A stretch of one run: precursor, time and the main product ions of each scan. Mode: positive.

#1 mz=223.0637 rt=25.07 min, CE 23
Large (above 25% of base peak) | 223.0635
Medium (5-25%) | 158.8701 / 98.1264

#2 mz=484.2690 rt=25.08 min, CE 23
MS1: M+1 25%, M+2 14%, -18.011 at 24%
Large (above 25% of base peak) | 484.2735 / 472.7608 / 170.9942 / 125.8330 / 127.8354

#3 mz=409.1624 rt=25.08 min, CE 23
Large (above 25% of base peak) | 409.1624
Medium (5-25%) | 360.9472 / 146.8544 / 378.6818

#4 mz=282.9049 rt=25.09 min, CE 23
Large (above 25% of base peak) | 178.8201 / 208.2661 / 102.0626 / 64.0780

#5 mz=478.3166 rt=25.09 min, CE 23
Large (above 25% of base peak) | 210.0795 / 173.5231 / 201.9967 / 232.5465 / 53.4783 / 96.2448 / 231.6094 / 89.0304 / 91.4173 / 65.4677 / 135.2726 / 51.7314 / 140.3751

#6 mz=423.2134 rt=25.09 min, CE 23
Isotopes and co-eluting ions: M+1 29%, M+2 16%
Large (above 25% of base peak) | 423.2137
Medium (5-25%) | 363.7868 / 93.9481 / 53.9801

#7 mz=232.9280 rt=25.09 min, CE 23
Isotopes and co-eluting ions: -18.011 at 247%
Large (above 25% of base peak) | 232.9279 / 50.9630 / 116.1345 / 79.9075

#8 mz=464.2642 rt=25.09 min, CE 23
Large (above 25% of base peak) | 229.8416 / 387.8227 / 78.0182 / 211.1127 / 264.7100 / 61.9118 / 134.8232

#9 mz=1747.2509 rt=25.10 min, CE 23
Large (above 25% of base peak) | 378.1565 / 1225.4557 / 440.5228

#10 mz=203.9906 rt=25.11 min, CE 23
Large (above 25% of base peak) | 203.9903
Medium (5-25%) | 158.0236 / 50.9907 / 47.9203

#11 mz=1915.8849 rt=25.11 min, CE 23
Large (above 25% of base peak) | 1518.0922 / 1907.9001 / 1239.5664 / 267.5391 / 1161.1575 / 513.8505 / 324.0115 / 627.2033 / 607.2836 / 248.3066

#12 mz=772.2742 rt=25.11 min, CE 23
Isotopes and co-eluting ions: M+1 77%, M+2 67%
Large (above 25% of base peak) | 239.0954 / 554.9693 / 640.5035 / 546.6574 / 281.0534 / 109.9559 / 82.9450 / 99.0526 / 333.1585 / 81.9187 / 595.1262 / 227.1213

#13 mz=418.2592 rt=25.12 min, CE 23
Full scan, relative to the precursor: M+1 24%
Large (above 25% of base peak) | 218.2751 / 337.8590 / 166.0150 / 218.8825

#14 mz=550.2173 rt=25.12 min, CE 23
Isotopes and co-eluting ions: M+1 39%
Large (above 25% of base peak) | 170.0778 / 82.0612 / 114.8749 / 133.0760 / 226.7652 / 280.3035

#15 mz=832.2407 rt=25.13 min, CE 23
Large (above 25% of base peak) | 355.0697 / 299.0619
Medium (5-25%) | 239.0953 / 429.0888 / 415.0354 / 281.0516 / 221.0852 / 724.8246 / 641.6688 / 274.3376 / 728.0270

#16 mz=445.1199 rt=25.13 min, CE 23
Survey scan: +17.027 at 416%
Large (above 25% of base peak) | 359.0277 / 265.7403 / 220.0000 / 424.3658 / 96.0430 / 333.7129 / 269.9417 / 124.9413

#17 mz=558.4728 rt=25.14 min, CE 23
Large (above 25% of base peak) | 63.9335 / 240.8118 / 74.8862 / 101.9388

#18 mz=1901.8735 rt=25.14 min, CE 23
Large (above 25% of base peak) | 303.1269 / 1761.1519 / 904.2478 / 331.7606 / 359.1823 / 1704.7772 / 299.0863 / 223.5976 / 312.7662 / 198.9172

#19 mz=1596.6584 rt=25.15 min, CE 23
Large (above 25% of base peak) | 1153.8497 / 1558.9205 / 1483.1987 / 391.6405 / 153.8976

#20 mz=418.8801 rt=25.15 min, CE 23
Large (above 25% of base peak) | 202.0889 / 202.0657 / 62.0146 / 76.9578

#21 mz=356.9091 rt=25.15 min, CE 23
Large (above 25% of base peak) | 287.0060 / 215.2552 / 131.9828 / 86.0623 / 122.9376 / 276.7625

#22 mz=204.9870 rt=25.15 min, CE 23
Large (above 25% of base peak) | 204.9869
Medium (5-25%) | 202.0889 / 88.9782

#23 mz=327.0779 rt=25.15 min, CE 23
Large (above 25% of base peak) | 327.0780 / 202.0656 / 150.0667 / 198.1082
Medium (5-25%) | 298.3176 / 190.8747

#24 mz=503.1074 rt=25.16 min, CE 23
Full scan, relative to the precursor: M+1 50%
Large (above 25% of base peak) | 299.0615 / 415.0367 / 149.0449 / 167.0552 / 360.2992 / 281.0515 / 198.1224
Medium (5-25%) | 196.9292 / 104.0983 / 74.9094

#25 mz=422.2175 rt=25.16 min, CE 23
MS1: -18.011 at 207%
Large (above 25% of base peak) | 236.7051 / 165.2409 / 116.4154 / 129.2936 / 99.2575 / 66.4616 / 99.8202 / 346.5489

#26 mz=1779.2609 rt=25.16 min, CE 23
Large (above 25% of base peak) | 1622.7261 / 1216.7404 / 258.4390 / 188.1730 / 1541.7094 / 769.3816 / 242.7061 / 456.3943 / 344.8895

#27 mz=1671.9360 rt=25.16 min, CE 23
Large (above 25% of base peak) | 789.3154 / 391.0889 / 162.4182 / 229.6652 / 527.1838 / 161.7107 / 332.5156 / 223.9635 / 391.1346 / 156.1699 / 326.5055

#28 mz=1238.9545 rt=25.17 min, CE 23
Large (above 25% of base peak) | 783.7314 / 691.3813 / 1094.7197 / 351.6750

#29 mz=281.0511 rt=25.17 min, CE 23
Large (above 25% of base peak) | 281.0508 / 166.7668 / 55.5739 / 150.6416 / 62.2823 / 122.2484 / 83.7520 / 96.4108 / 88.4436 / 206.8867 / 114.5801 / 165.7946

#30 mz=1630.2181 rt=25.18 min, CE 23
Large (above 25% of base peak) | 1293.8069 / 282.7809 / 988.7568 / 276.6243 / 586.1116 / 728.1450 / 163.3247

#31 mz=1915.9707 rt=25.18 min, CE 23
Large (above 25% of base peak) | 202.0658 / 1650.7655 / 275.4021 / 1110.6063 / 1048.9325 / 167.5958

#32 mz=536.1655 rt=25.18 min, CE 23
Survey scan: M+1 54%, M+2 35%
Large (above 25% of base peak) | 299.0621 / 503.1076 / 281.0512 / 415.0367 / 228.9108 / 228.9262 / 500.6085 / 98.0883 / 217.2677 / 147.8091

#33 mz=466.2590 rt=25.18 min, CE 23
Large (above 25% of base peak) | 73.9200 / 103.9325 / 51.9901 / 178.8661 / 185.1369 / 309.9783 / 361.0859 / 214.8466

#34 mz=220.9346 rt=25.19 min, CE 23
Large (above 25% of base peak) | 90.9767
Medium (5-25%) | 216.2720 / 204.0122 / 120.1193 / 153.9710

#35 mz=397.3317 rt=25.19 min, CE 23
Large (above 25% of base peak) | 397.3323 / 180.8201 / 207.2552 / 83.0798 / 206.8581 / 50.0649

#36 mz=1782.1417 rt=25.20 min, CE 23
Large (above 25% of base peak) | 202.0887 / 1004.8765 / 243.6266 / 613.7503 / 1041.2074 / 397.6997 / 414.1997 / 807.5422 / 762.6508 / 594.8123 / 362.7314 / 178.9101 / 353.9520 / 274.0899

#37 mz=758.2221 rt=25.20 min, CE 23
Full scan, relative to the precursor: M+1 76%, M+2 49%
Large (above 25% of base peak) | 299.0617 / 503.1081 / 429.0885 / 355.0696 / 415.0366 / 359.0289 / 281.0505
Medium (5-25%) | 239.0956 / 221.0847 / 341.0184 / 149.0450 / 167.0555 / 295.1045 / 489.0524

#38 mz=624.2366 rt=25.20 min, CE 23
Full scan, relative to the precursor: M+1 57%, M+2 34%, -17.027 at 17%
Large (above 25% of base peak) | 140.8213 / 86.0689 / 258.0553 / 295.1038

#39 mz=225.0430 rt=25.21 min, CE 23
Large (above 25% of base peak) | 225.0431 / 148.1638 / 50.0043

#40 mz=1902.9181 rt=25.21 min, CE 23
Large (above 25% of base peak) | 344.2856 / 1737.4338 / 405.3678 / 724.6586 / 274.9797 / 302.2845 / 410.6476 / 423.7386 / 242.3714

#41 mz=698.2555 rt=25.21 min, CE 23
Large (above 25% of base peak) | 295.1031 / 369.1213 / 239.0943 / 221.0848 / 266.2856 / 526.0171 / 536.2837 / 656.6707 / 574.4906 / 569.9943 / 327.9739

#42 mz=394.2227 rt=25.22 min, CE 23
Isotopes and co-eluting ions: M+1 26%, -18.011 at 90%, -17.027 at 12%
Large (above 25% of base peak) | 214.1870 / 214.9275 / 131.1526

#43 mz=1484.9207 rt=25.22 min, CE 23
Large (above 25% of base peak) | 543.0435 / 1202.0463 / 563.5949 / 227.2865 / 192.1779 / 220.7428

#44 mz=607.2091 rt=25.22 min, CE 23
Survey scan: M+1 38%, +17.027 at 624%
Large (above 25% of base peak) | 202.0891 / 516.6690 / 324.8964 / 81.9478 / 521.6166 / 88.9696

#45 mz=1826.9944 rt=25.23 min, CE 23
Large (above 25% of base peak) | 202.0888 / 736.9800 / 299.0742 / 224.5361 / 227.9475 / 811.6220 / 464.9390 / 166.0356 / 363.1379 / 172.7404

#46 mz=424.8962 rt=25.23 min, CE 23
Large (above 25% of base peak) | 307.1930 / 247.0143 / 393.7972 / 99.1331 / 96.0326

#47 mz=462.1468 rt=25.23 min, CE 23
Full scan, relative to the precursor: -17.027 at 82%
Large (above 25% of base peak) | 300.6982 / 80.0585 / 297.2483 / 153.9125 / 123.9530 / 55.0662

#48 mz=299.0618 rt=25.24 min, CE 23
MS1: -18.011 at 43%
Large (above 25% of base peak) | 299.0623 / 225.1265 / 217.9795 / 206.7690 / 73.0974 / 59.0474

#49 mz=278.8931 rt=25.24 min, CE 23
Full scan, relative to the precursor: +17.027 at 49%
Large (above 25% of base peak) | 177.1640 / 152.0845 / 151.9633 / 81.0130

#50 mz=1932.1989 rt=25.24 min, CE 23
Large (above 25% of base peak) | 1901.9585 / 1449.1716 / 458.0723 / 442.8641 / 395.7737

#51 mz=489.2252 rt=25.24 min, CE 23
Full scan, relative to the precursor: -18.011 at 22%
Large (above 25% of base peak) | 489.2252 / 203.0853
Medium (5-25%) | 202.0657 / 324.0839 / 293.9959 / 346.7946 / 368.9260 / 57.0398

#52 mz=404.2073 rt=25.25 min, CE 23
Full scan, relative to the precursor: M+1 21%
Large (above 25% of base peak) | 331.8972 / 268.7872 / 229.9251 / 364.2571

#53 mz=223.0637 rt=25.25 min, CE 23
Large (above 25% of base peak) | 223.0637
Medium (5-25%) | 131.1315 / 207.0325 / 92.0066

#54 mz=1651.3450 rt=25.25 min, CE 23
Large (above 25% of base peak) | 1517.5717 / 161.0744 / 663.5493 / 1183.9122 / 313.7584 / 361.3123 / 261.7555 / 699.6832 / 159.6233 / 374.3233 / 500.0729 / 169.8175

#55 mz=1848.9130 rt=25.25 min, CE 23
Large (above 25% of base peak) | 202.0888 / 1627.9340 / 633.4219 / 1720.9954 / 969.3651 / 1594.4783 / 560.6909 / 310.8940 / 907.8174 / 1537.0558 / 213.9511 / 441.2609 / 1153.1011 / 251.7359

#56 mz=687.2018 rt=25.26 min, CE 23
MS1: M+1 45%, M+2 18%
Large (above 25% of base peak) | 432.0862 / 431.0861 / 430.0895 / 357.0677 / 360.0281 / 496.0510 / 687.2003 / 429.0884 / 356.0719 / 236.0228 / 241.7307
Medium (5-25%) | 111.0378 / 407.2479 / 111.8863

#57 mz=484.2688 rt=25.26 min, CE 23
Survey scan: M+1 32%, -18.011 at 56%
Large (above 25% of base peak) | 484.2750 / 202.0889 / 357.7231 / 353.8745 / 100.9194

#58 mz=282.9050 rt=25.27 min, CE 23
Large (above 25% of base peak) | 186.4424 / 58.6083 / 72.2894 / 94.0865 / 154.0870

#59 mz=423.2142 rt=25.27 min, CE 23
Large (above 25% of base peak) | 423.2145
Medium (5-25%) | 202.0656 / 324.6659 / 148.8483 / 421.2038 / 126.1008 / 374.4623 / 94.0601

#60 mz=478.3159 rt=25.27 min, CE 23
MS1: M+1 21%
Large (above 25% of base peak) | 407.0825 / 234.9047 / 204.9474 / 103.8828 / 435.0189 / 113.0182

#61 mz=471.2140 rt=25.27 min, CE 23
Large (above 25% of base peak) | 471.2120
Medium (5-25%) | 171.8523 / 246.2401 / 233.9503 / 202.0015 / 76.9713

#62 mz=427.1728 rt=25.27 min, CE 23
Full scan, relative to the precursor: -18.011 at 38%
Large (above 25% of base peak) | 427.1727 / 268.7430 / 190.8685
Medium (5-25%) | 147.8534 / 90.8911

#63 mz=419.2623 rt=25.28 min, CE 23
Large (above 25% of base peak) | 198.9151 / 139.1669 / 73.9974 / 114.8713 / 331.0764

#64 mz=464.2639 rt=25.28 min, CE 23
Large (above 25% of base peak) | 236.2408 / 81.9159 / 173.8193 / 334.7528 / 142.8946 / 264.2657 / 97.0710

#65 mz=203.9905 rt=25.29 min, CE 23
Large (above 25% of base peak) | 203.9907
Medium (5-25%) | 179.8696 / 82.9943 / 169.1937 / 68.0401 / 47.0197

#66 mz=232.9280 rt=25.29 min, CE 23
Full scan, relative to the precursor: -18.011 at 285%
Large (above 25% of base peak) | 205.8387 / 79.9819

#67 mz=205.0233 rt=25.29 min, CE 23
Large (above 25% of base peak) | 205.0233
Medium (5-25%) | 202.0657 / 88.9783 / 142.1852 / 75.9124 / 97.1341 / 197.9488 / 136.9783

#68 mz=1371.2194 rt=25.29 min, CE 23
Large (above 25% of base peak) | 742.9634 / 659.2851 / 802.3084 / 334.6892 / 167.2161 / 172.8860

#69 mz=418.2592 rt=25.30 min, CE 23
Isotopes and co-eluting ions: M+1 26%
Large (above 25% of base peak) | 91.1074 / 169.1167 / 240.0053

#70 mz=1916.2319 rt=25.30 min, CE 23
Large (above 25% of base peak) | 1663.3374 / 391.5421 / 456.8953 / 1681.3911 / 548.0804 / 192.6314 / 383.7138

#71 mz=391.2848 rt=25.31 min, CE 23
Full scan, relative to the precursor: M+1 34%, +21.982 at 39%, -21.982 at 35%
Large (above 25% of base peak) | 169.1911 / 64.8779 / 108.9640 / 74.2646 / 73.8304 / 66.0357

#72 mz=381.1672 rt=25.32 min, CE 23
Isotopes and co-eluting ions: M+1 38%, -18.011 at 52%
Large (above 25% of base peak) | 381.1672
Medium (5-25%) | 295.0142 / 58.0371 / 92.0530 / 140.1182

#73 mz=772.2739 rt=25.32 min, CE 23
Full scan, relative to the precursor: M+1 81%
Large (above 25% of base peak) | 80.9479 / 119.9607 / 262.8216 / 298.3451

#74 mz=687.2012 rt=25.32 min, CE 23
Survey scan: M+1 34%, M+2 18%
Large (above 25% of base peak) | 482.1645 / 258.9374 / 386.2581 / 336.4128 / 439.1599 / 233.1634 / 415.3048

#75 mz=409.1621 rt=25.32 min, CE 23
Large (above 25% of base peak) | 409.1612 / 205.9025 / 257.9792 / 64.9996 / 364.4086 / 51.0746
Medium (5-25%) | 71.8952 / 55.9227

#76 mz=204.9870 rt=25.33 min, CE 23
Large (above 25% of base peak) | 204.9867
Medium (5-25%) | 46.0583

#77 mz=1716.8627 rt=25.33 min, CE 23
Large (above 25% of base peak) | 1204.7891 / 599.5421 / 381.8513 / 639.5944 / 607.4667 / 610.7101 / 231.1844 / 154.8685

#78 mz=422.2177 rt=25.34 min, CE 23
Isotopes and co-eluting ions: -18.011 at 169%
Large (above 25% of base peak) | 88.9782 / 87.0188 / 387.4777 / 282.0331 / 122.8902

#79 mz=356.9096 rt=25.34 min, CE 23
Large (above 25% of base peak) | 73.0466 / 163.2102 / 265.7444 / 159.8230 / 276.1271

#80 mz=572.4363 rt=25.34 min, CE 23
Large (above 25% of base peak) | 203.0852
Medium (5-25%) | 418.3858 / 333.1864 / 487.0537 / 489.4676 / 359.4350

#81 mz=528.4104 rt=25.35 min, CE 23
Large (above 25% of base peak) | 526.1021 / 221.1378 / 282.1222 / 69.0466 / 110.0428 / 367.7665 / 300.3279

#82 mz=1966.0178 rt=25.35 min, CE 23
Large (above 25% of base peak) | 1531.9595 / 1093.5171 / 1488.9304 / 166.1678 / 698.3934 / 1684.7151 / 159.8797 / 752.1001 / 593.0637 / 424.3402 / 862.0696 / 210.1384

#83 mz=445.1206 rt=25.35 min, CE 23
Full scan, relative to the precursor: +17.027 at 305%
Large (above 25% of base peak) | 359.0281 / 98.8833 / 191.9396 / 312.2580 / 387.0850

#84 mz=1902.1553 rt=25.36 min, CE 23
Large (above 25% of base peak) | 1065.8527 / 486.1977 / 881.8964 / 1395.7695 / 1898.3339 / 1145.3561 / 238.6246 / 436.1103 / 181.8479 / 623.7564 / 163.4949 / 191.3457

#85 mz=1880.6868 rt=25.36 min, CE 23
Large (above 25% of base peak) | 1488.5323 / 285.6013 / 635.1577 / 174.4725 / 398.0108 / 310.2244

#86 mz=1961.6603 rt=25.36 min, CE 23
Large (above 25% of base peak) | 190.8711 / 1255.0286 / 260.1831 / 852.0545 / 359.7781 / 337.8586 / 444.3214

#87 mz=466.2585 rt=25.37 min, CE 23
Large (above 25% of base peak) | 73.6851 / 57.3284 / 84.3648 / 252.7396 / 66.4642 / 58.4248 / 51.2314 / 135.5675 / 81.9511 / 89.8895 / 69.4242 / 86.5993 / 194.5802

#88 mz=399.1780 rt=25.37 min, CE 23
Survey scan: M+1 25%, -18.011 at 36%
Large (above 25% of base peak) | 399.1777
Small (below 5%) | 120.0563 / 87.0862 / 61.8960 / 57.0233

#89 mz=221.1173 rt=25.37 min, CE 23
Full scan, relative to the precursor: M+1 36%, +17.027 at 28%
Large (above 25% of base peak) | 221.1170 / 90.9767
Medium (5-25%) | 107.1434 / 193.8244 / 55.0537 / 194.0730 / 178.1885

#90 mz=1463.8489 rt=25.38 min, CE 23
Large (above 25% of base peak) | 734.4327 / 231.2696 / 537.0064 / 399.3808

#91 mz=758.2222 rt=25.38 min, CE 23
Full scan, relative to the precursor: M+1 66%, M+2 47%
Large (above 25% of base peak) | 299.0617 / 429.0892 / 503.1078 / 355.0705 / 359.0287 / 415.0362
Medium (5-25%) | 281.0511 / 239.0947 / 221.0849 / 167.0556 / 149.0450 / 225.0425 / 202.0889 / 341.0186

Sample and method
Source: Homo sapiens
Acquired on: Thermo Orbitrap Exploris 240
Treatment: mock infection
Strain: HFF-hTERT fibroblasts
Material: cultured fibroblast cells
Time: 72 hours post infection
Sample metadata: chromatography: Reversed phase; Phenomenex Kinetex C18 (100 x 2.1mm,2.6um); infection status: Uninfected
Dataset: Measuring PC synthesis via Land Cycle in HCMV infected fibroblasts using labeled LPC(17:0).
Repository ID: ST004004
